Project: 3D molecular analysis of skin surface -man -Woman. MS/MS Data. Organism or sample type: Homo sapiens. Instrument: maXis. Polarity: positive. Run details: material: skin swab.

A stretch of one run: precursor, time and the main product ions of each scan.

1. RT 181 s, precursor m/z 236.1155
BEGIN PEAKS
220.1254 (9)
201.0910 (7)
193.1115 (10)
192.0868 (2)
179.0723 (8)
170.0876 (3)
160.0634 (19)
159.0930 (8)
159.0648 (100)
155.1754 (11)
153.0162 (8)
151.0384 (9)
135.0235 (7)
131.0751 (9)
END PEAKS

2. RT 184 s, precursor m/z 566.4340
BEGIN PEAKS
566.4299 (100)
545.2468 (32)
490.1750 (30)
475.6858 (32)
460.6790 (34)
413.1927 (34)
321.1271 (55)
307.1420 (32)
264.1873 (37)
229.1602 (32)
209.1607 (30)
182.0539 (31)
181.0476 (39)
164.1371 (29)
END PEAKS

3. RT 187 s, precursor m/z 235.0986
BEGIN PEAKS
233.0799 (61)
202.1338 (47)
197.1202 (54)
177.0090 (50)
173.0805 (99)
173.0595 (46)
165.8089 (57)
159.0667 (88)
145.0636 (100)
137.0919 (41)
137.0547 (50)
128.0689 (58)
116.0516 (73)
99.1385 (49)
END PEAKS

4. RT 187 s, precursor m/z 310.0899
BEGIN PEAKS
310.0865 (58)
308.1570 (50)
305.0215 (52)
293.1279 (47)
292.0952 (52)
263.1080 (100)
234.1735 (59)
232.0616 (46)
201.0036 (46)
196.0822 (42)
181.1263 (45)
155.0739 (44)
154.0891 (45)
94.0744 (45)
END PEAKS

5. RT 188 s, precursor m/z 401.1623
BEGIN PEAKS
401.1591 (66)
399.1931 (61)
383.1373 (79)
382.2202 (70)
380.2743 (42)
304.0977 (41)
286.9352 (46)
254.1403 (44)
235.0972 (83)
217.0879 (100)
211.0954 (63)
204.9362 (45)
167.0688 (82)
151.1094 (46)
END PEAKS

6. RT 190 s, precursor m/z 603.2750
BEGIN PEAKS
554.5339 (13)
543.6262 (13)
511.8097 (13)
416.1701 (19)
415.1624 (100)
414.2722 (15)
413.2575 (14)
384.1925 (12)
245.0697 (18)
227.0619 (35)
210.0447 (17)
209.0837 (11)
209.0493 (42)
191.0355 (18)
END PEAKS

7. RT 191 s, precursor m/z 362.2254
BEGIN PEAKS
362.2242 (100)
307.0863 (27)
265.1584 (24)
250.0923 (26)
245.0664 (24)
243.1524 (45)
221.2460 (24)
221.1386 (71)
199.1211 (56)
193.0867 (22)
181.0513 (22)
177.1143 (25)
155.0962 (24)
124.0780 (24)
END PEAKS

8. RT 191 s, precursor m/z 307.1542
BEGIN PEAKS
307.1502 (100)
305.1373 (28)
288.0319 (9)
273.1448 (9)
261.1360 (10)
245.0445 (8)
234.0852 (8)
225.1052 (8)
222.9604 (10)
181.1263 (11)
161.8428 (11)
148.0498 (11)
107.0896 (10)
107.0484 (14)
END PEAKS

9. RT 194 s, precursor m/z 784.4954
BEGIN PEAKS
784.4881 (100)
768.4810 (31)
767.5295 (22)
767.4614 (48)
653.1461 (20)
465.2693 (20)
461.1530 (22)
399.2064 (27)
271.0894 (20)
255.0070 (21)
240.1035 (24)
236.0379 (23)
223.0999 (22)
121.0658 (23)
END PEAKS

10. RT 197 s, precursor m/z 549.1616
BEGIN PEAKS
549.1575 (100)
547.1445 (6)
546.3720 (7)
538.7001 (6)
528.5035 (6)
526.5164 (7)
509.9743 (7)
453.9504 (6)
453.2001 (7)
359.0587 (6)
348.9896 (6)
326.0065 (6)
220.0634 (6)
181.0459 (11)
END PEAKS

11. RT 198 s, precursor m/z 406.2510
BEGIN PEAKS
406.2499 (63)
399.9465 (28)
389.1889 (23)
309.1904 (27)
293.2397 (30)
265.1650 (41)
243.1522 (43)
241.0883 (22)
221.1388 (23)
199.1239 (27)
187.0804 (22)
177.1155 (37)
168.1052 (25)
133.0866 (100)
END PEAKS

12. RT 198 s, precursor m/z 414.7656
BEGIN PEAKS
406.7469 (70)
406.2416 (57)
404.2485 (45)
395.2044 (49)
369.1370 (50)
347.1813 (45)
284.1581 (100)
276.1626 (45)
265.1596 (100)
195.1190 (45)
190.8475 (52)
166.0869 (45)
144.0749 (52)
133.0838 (67)
END PEAKS

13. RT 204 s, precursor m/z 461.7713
BEGIN PEAKS
460.2539 (48)
459.3018 (43)
458.7861 (72)
452.7804 (41)
450.7749 (39)
406.2571 (42)
383.0655 (38)
318.2019 (40)
276.1516 (100)
243.1548 (45)
174.8548 (37)
168.0793 (44)
163.8872 (43)
129.0775 (38)
END PEAKS

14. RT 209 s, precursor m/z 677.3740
BEGIN PEAKS
675.3754 (100)
674.8795 (71)
674.4686 (53)
667.4115 (57)
666.7200 (52)
666.4117 (62)
643.3011 (61)
613.3661 (57)
612.4053 (55)
592.6697 (51)
351.2030 (82)
338.0969 (50)
312.1920 (55)
157.1053 (47)
END PEAKS

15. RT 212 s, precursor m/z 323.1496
BEGIN PEAKS
323.1471 (100)
321.1685 (18)
305.1779 (11)
293.1170 (9)
285.2823 (10)
267.2562 (10)
220.1756 (13)
207.0327 (9)
189.1193 (9)
177.9927 (11)
162.9764 (9)
139.1056 (9)
95.0770 (9)
90.9542 (10)
END PEAKS

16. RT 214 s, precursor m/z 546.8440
BEGIN PEAKS
546.8417 (100)
545.2062 (36)
538.8221 (51)
537.2733 (29)
415.2379 (30)
408.2281 (30)
385.7032 (30)
354.0378 (29)
305.1371 (29)
239.1761 (29)
230.1040 (30)
181.0618 (28)
177.1112 (32)
133.0837 (29)
END PEAKS

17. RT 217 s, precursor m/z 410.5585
BEGIN PEAKS
408.2227 (60)
404.2325 (69)
265.1400 (70)
254.1402 (66)
239.1640 (57)
229.1391 (56)
229.1030 (59)
221.1394 (63)
213.7820 (60)
188.1005 (100)
166.0857 (63)
155.0986 (60)
133.0907 (65)
124.0491 (58)
END PEAKS

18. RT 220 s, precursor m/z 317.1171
BEGIN PEAKS
317.1169 (83)
315.2119 (65)
314.6760 (88)
299.1377 (79)
287.0429 (64)
283.1985 (100)
282.1010 (64)
260.0917 (77)
241.0111 (64)
223.0702 (97)
161.0638 (71)
155.1085 (67)
112.9869 (62)
98.9740 (70)
END PEAKS

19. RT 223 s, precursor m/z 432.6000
BEGIN PEAKS
425.2498 (34)
417.2624 (33)
415.1856 (36)
412.1333 (36)
397.2921 (39)
265.1649 (57)
221.1392 (79)
213.1306 (39)
210.1141 (33)
199.1256 (83)
188.0998 (60)
177.1093 (100)
155.0976 (98)
133.0852 (60)
END PEAKS

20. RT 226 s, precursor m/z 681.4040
BEGIN PEAKS
681.3967 (42)
679.4561 (40)
679.4144 (37)
679.2365 (100)
678.9194 (69)
633.7159 (26)
592.7181 (28)
513.2016 (25)
318.7064 (27)
283.1013 (25)
214.9708 (24)
133.0891 (40)
124.0801 (30)
116.8419 (27)
END PEAKS

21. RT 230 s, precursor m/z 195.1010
BEGIN PEAKS
193.1143 (68)
160.0551 (100)
154.9772 (79)
151.1069 (63)
139.9873 (35)
133.1201 (18)
113.9380 (82)
END PEAKS

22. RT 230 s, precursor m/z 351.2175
BEGIN PEAKS
351.2136 (100)
349.1931 (22)
333.1530 (7)
328.2418 (9)
304.1532 (7)
274.2148 (7)
221.1572 (6)
218.9901 (7)
195.9539 (8)
187.1185 (8)
151.1118 (8)
141.9296 (9)
140.0485 (7)
133.0994 (7)
END PEAKS

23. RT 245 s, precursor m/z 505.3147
BEGIN PEAKS
407.2066 (48)
352.1964 (49)
315.2126 (52)
287.1607 (46)
279.8330 (45)
272.8288 (51)
256.1714 (46)
243.1481 (51)
221.1385 (93)
191.0647 (46)
159.1046 (46)
155.1084 (48)
144.0714 (45)
133.0855 (100)
END PEAKS

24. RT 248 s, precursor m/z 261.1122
BEGIN PEAKS
261.1096 (100)
243.1350 (8)
223.9954 (8)
216.0750 (8)
215.9405 (9)
212.9968 (9)
207.1413 (9)
206.0517 (12)
205.1611 (12)
191.0756 (12)
144.0116 (9)
133.0992 (9)
128.9870 (9)
99.0512 (11)
END PEAKS

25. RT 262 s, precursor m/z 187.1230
BEGIN PEAKS
187.1210 (100)
171.0831 (47)
164.9872 (32)
157.1102 (29)
145.9576 (26)
142.0694 (28)
137.0289 (28)
130.8996 (27)
100.9539 (31)
END PEAKS

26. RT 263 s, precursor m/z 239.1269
BEGIN PEAKS
239.1274 (100)
237.1093 (12)
223.1713 (15)
222.1467 (22)
207.8353 (5)
200.8187 (2)
193.0147 (20)
187.0667 (17)
179.0403 (9)
177.0857 (11)
170.0668 (18)
135.1044 (3)
130.9976 (15)
125.1331 (15)
END PEAKS

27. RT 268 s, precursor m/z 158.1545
BEGIN PEAKS
158.1522 (100)
153.0210 (20)
141.9603 (29)
141.0937 (36)
111.1139 (16)
100.0760 (33)
97.9665 (21)
END PEAKS

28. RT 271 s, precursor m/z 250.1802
BEGIN PEAKS
250.1777 (100)
207.0068 (24)
194.8382 (9)
115.9551 (15)
106.0684 (16)
END PEAKS

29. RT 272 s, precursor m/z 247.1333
BEGIN PEAKS
247.1326 (88)
245.2686 (86)
245.1098 (66)
230.0195 (71)
227.1640 (86)
218.0896 (79)
211.0871 (66)
205.1412 (100)
203.0713 (64)
189.1275 (82)
187.1484 (68)
184.8683 (93)
169.0613 (68)
126.0967 (96)
END PEAKS

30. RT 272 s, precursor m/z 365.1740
BEGIN PEAKS
365.1714 (100)
363.1978 (8)
347.1810 (5)
304.1737 (5)
304.0002 (5)
274.0959 (5)
265.0856 (5)
251.1191 (7)
247.0747 (6)
245.1128 (5)
232.0978 (5)
219.0547 (4)
167.1003 (5)
163.1059 (7)
END PEAKS
